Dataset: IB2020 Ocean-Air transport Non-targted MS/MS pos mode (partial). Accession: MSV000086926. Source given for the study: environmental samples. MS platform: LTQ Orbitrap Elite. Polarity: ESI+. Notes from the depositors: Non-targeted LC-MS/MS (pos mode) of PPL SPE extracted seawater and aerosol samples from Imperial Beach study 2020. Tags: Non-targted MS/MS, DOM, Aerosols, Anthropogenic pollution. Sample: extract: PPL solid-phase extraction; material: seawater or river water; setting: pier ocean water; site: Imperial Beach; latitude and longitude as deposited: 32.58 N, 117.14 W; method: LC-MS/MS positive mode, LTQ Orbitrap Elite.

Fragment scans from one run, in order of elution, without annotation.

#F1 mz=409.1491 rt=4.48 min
[409.1439,1.00]
[391.1831,0.04]
[391.1354,0.08]
[377.1687,0.04]
[377.1304,0.10]
[365.1563,0.03]
[365.1159,0.03]
[359.1199,0.03]
[349.1762,0.03]
[349.1352,0.07]
[347.1452,0.03]
[345.1400,0.03]
[317.1081,0.03]
[303.1226,0.03]

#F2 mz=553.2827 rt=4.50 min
[553.2864,1.00]
[535.2214,0.04]
[535.1605,0.03]
[517.1813,0.03]
[493.1689,0.03]
[361.0579,0.02]
[245.0789,0.02]
[179.0688,0.02]
[155.0701,0.02]
[123.0794,0.02]

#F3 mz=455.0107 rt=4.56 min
[437.1743,0.59]
[372.3841,0.33]
[343.9229,0.35]
[342.0747,0.32]
[332.9656,0.31]
[246.9220,0.34]
[235.9119,0.39]
[220.1334,1.00]
[164.1070,0.68]
[95.9050,0.31]
[93.8890,0.31]
[75.0807,0.30]
[70.9696,0.35]
[58.9440,0.30]

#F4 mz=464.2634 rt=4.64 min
[464.2669,1.00]
[399.9680,0.03]
[358.1843,0.25]
[234.1478,0.41]

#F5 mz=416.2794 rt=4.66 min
[398.2677,1.00]
[384.2115,0.04]
[380.2574,0.11]
[372.2886,0.03]
[370.2711,0.03]
[274.2157,0.40]
[259.1325,0.05]
[218.1905,0.03]
[190.1586,0.20]
[188.1429,0.03]
[178.1590,0.03]
[177.1509,0.05]
[138.1270,0.06]

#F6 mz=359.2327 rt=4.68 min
[359.2344,1.00]
[342.2048,0.04]
[341.2204,0.07]
[205.1326,0.39]
[196.1323,0.06]
[178.1221,0.04]
[176.1061,0.04]
[164.1061,0.09]
[161.0950,0.09]
[160.1114,0.04]
[149.0952,0.06]
[135.0798,0.11]
[133.1005,0.05]
[107.0847,0.06]

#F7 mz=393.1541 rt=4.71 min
[393.1502,1.00]
[375.1905,0.02]
[375.1440,0.05]
[361.2111,0.03]
[361.1744,0.03]
[361.1407,0.05]
[349.1620,0.02]
[349.1237,0.02]
[343.1266,0.02]
[333.1393,0.03]
[315.1291,0.02]
[279.1328,0.03]
[250.1498,0.02]
[249.1482,0.02]

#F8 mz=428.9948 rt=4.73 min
[411.1920,0.39]
[411.1486,0.20]
[397.1371,0.27]
[369.1411,0.19]
[355.1599,0.15]
[344.9694,0.57]
[344.1561,0.15]
[323.1273,0.19]
[275.1248,0.15]
[217.0535,0.27]
[199.0417,1.00]
[127.0391,0.36]

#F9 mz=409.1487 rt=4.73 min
[409.1436,1.00]
[391.1894,0.04]
[391.1317,0.07]
[377.1752,0.05]
[377.1248,0.05]
[365.1533,0.05]
[365.1174,0.02]
[363.1461,0.03]
[359.1573,0.03]
[349.1738,0.02]
[349.1399,0.04]
[347.1459,0.03]
[335.1582,0.03]
[335.1248,0.02]

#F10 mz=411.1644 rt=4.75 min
[411.1605,1.00]
[393.1667,0.14]
[379.1506,0.20]
[375.1444,0.07]
[367.1331,0.12]
[365.1770,0.08]
[351.1630,0.13]
[349.1621,0.07]
[337.1409,0.12]
[333.1397,0.07]
[319.1218,0.08]
[315.1239,0.09]
[301.1091,0.07]
[287.1299,0.08]

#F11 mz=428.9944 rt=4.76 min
[411.2510,0.61]
[411.1439,0.90]
[369.1396,1.00]
[319.9420,0.52]
[230.2409,0.56]
[206.9030,0.57]
[199.0421,0.55]
[172.9171,0.50]
[94.9765,0.61]
[88.0757,0.49]
[85.0292,0.51]
[82.0171,0.54]
[81.1177,0.63]
[60.0021,0.54]

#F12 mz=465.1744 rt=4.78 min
[465.1808,1.00]
[447.1642,0.05]

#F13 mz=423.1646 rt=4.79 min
[423.1633,1.00]
[405.1577,0.05]
[391.1480,0.07]
[387.1414,0.02]
[379.1350,0.04]
[377.1579,0.03]
[373.1376,0.02]
[363.1538,0.04]
[361.1605,0.03]
[349.1402,0.03]
[345.1412,0.02]
[331.1237,0.02]
[299.1259,0.02]
[143.1173,0.03]

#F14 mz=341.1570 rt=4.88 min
[341.1546,1.00]
[323.1619,0.03]
[323.1245,0.04]
[313.1436,0.04]
[313.1098,0.03]
[309.1122,0.04]
[295.1677,0.03]
[295.1312,0.05]
[291.0815,0.04]
[281.1537,0.05]
[281.1204,0.07]
[267.1406,0.03]
[267.1016,0.03]
[225.1260,0.02]

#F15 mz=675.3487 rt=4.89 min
[675.3458,1.00]
[602.3494,0.07]
[601.3455,0.24]
[234.1109,0.03]
[206.1177,0.02]
[177.1126,0.03]
[176.1063,0.24]

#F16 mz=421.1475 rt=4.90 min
[421.1449,1.00]
[403.1778,0.01]
[403.1348,0.01]
[389.1684,0.01]
[389.1274,0.01]
[377.1542,0.01]
[377.1185,0.01]
[361.1342,0.01]
[359.1458,0.01]

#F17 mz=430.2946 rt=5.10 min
[430.2961,1.00]
[412.2826,0.11]
[370.2742,0.01]
[274.2153,0.26]
[246.2199,0.01]
[218.1893,0.01]
[192.1741,0.01]
[190.1580,0.06]
[188.1424,0.01]
[178.1580,0.01]
[177.1502,0.02]
[176.1422,0.01]
[138.1268,0.01]

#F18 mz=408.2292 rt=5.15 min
[408.2332,1.00]
[390.2194,0.92]
[376.1378,0.04]
[354.2401,0.05]

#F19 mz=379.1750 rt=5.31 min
[379.1723,1.00]
[361.1635,0.21]
[361.1253,0.11]
[347.1586,0.11]
[347.1162,0.18]
[333.1677,0.15]
[333.1315,0.12]
[319.1569,0.12]
[319.1200,0.12]
[315.1567,0.13]
[301.1420,0.16]
[301.1064,0.13]
[273.1471,0.12]
[259.1313,0.11]

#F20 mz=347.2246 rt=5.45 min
[347.2238,1.00]
[329.1720,0.08]
[329.1436,0.08]
[315.1269,0.06]
[301.1428,0.09]
[287.1251,0.09]
[273.1472,0.04]
[273.1086,0.04]
[269.1154,0.07]
[255.1369,0.04]
[241.1211,0.06]
[215.1268,0.06]
[189.1629,0.07]
[145.1040,0.06]

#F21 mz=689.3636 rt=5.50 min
[689.3611,1.00]
[603.3511,0.03]
[602.3488,0.16]
[601.3457,0.35]
[234.1113,0.06]
[216.1012,0.02]
[206.1167,0.05]
[177.1102,0.07]
[176.1063,0.51]

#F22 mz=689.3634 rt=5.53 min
[689.3618,1.00]
[602.3408,0.03]
[601.3452,0.33]
[234.1118,0.05]
[206.1158,0.04]
[177.1127,0.03]
[176.1062,0.40]
[162.9192,0.02]

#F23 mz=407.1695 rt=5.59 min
[407.1643,1.00]
[389.1939,0.02]
[389.1516,0.02]
[375.1459,0.02]
[375.1030,0.03]
[363.1744,0.02]
[363.1382,0.02]
[347.1066,0.02]
[345.1625,0.02]
[255.1179,0.03]
[191.7866,0.01]
[175.0713,0.03]

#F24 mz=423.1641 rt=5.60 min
[423.1594,1.00]
[405.1494,0.07]
[391.1380,0.11]
[391.0637,0.03]
[387.1417,0.03]
[379.1703,0.04]
[379.1345,0.03]
[363.1483,0.04]
[361.1648,0.04]
[359.0380,0.08]
[331.0428,0.07]
[303.1264,0.03]
[285.1096,0.04]
[257.1181,0.03]

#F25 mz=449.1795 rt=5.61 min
[449.1835,1.00]
[431.1695,0.05]
[417.1544,0.05]
[405.1890,0.03]
[405.1439,0.04]
[389.1628,0.03]
[387.1766,0.02]
[375.1452,0.02]
[343.1548,0.02]
[325.1419,0.02]
[291.1345,0.02]

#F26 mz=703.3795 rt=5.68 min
[703.3781,1.00]
[616.3602,0.03]
[615.3605,0.28]
[533.2833,0.05]
[485.1769,0.02]
[383.1505,0.01]
[307.1653,0.04]
[248.1271,0.29]
[228.8971,0.01]
[220.1325,0.14]
[191.1273,0.03]
[190.1220,0.38]
[143.0699,0.02]
[129.8584,0.01]

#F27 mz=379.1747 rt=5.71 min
[379.1704,1.00]
[361.1636,0.22]
[347.1514,0.11]
[347.1127,0.15]
[333.1694,0.14]
[329.1383,0.11]
[319.1554,0.12]
[319.1204,0.14]
[315.1583,0.14]
[301.1422,0.19]
[301.1066,0.11]
[287.1270,0.14]
[273.1473,0.11]
[273.1107,0.12]

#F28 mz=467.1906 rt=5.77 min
[449.1845,0.77]
[448.2878,1.00]
[435.1679,0.88]
[435.1147,0.85]
[423.1593,0.48]
[421.1817,0.37]
[407.1782,0.63]
[405.1488,0.45]
[389.1568,0.45]
[231.1011,0.47]
[177.0898,0.36]
[173.0950,0.43]
[149.0953,0.38]
[99.0432,0.40]

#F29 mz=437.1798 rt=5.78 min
[437.1828,1.00]
[419.1676,0.05]
[405.1561,0.06]
[405.1159,0.03]
[393.1890,0.04]
[393.1491,0.04]
[377.1613,0.03]
[363.1450,0.03]
[359.1442,0.05]
[345.1327,0.04]
[341.1385,0.03]
[327.1244,0.03]
[214.9109,0.03]
[128.1071,0.03]

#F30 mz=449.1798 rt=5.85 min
[449.1836,1.00]
[431.1701,0.04]
[417.1561,0.03]
[417.1132,0.02]
[405.1874,0.03]
[405.1492,0.03]
[389.1613,0.02]
[387.1769,0.02]
